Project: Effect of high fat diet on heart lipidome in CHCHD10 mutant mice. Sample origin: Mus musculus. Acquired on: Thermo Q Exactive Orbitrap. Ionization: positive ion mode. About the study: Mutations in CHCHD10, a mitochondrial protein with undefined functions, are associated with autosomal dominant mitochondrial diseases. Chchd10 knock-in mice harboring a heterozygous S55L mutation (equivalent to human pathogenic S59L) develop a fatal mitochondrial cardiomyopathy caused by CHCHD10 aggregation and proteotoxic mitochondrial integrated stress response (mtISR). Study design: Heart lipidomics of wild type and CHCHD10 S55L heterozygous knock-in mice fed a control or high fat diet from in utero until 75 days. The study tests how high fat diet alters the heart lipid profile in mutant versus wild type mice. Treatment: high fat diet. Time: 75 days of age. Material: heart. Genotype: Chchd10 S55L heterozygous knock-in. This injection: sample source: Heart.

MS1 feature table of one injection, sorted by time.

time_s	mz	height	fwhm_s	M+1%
266	638.329	1.3e6	8	33
266	659.256	7.6e5	8	29
266	665.266	7.2e5	8	34
266	681.240	2.9e5	8	27
267	280.263	1.2e6	8	17
267	298.273	8.2e5	7	18
269	437.373	6.6e5	8	29
269	546.282	3.6e5	8	25
273	337.273	1.1e6	10	23
273	597.303	5.5e5	10	32
273	619.285	3.3e5	9	29
281	372.310	3.5e6	9	23
281	468.308	4.3e5	9	26
283	468.368	3.8e5	10	26
284	518.324	2.3e6	10	28
286	288.253	4.7e6	7	17
286	310.235	1.6e6	7	17
286	374.326	5.0e5	9	21
287	396.310	7.4e5	10	26
289	466.352	4.2e5	17	30
297	509.287	6.4e5	8	27
298	337.273	1.7e6	8	26
298	531.269	4.7e5	8	25
298	476.277	3.1e5	8	19
299	468.307	3.2e6	8	25
299	844.597	4.9e5	9	57
299	710.278	3.7e5	9	35
300	606.294	4.9e6	7	34
300	494.323	1.6e6	9	28
300	363.288	1.3e6	8	20
300	1135.670	8.5e5	6	71
300	550.326	4.9e5	8	57
300	652.291	3.9e5	8	63
300	658.307	3.1e5	7	44
300	1157.652	3.1e5	5	-
300	704.262	2.8e5	7	-
302	422.325	1.4e6	8	28
302	623.318	7.4e5	8	41
302	645.300	4.2e5	9	32
302	605.308	3.0e5	9	-
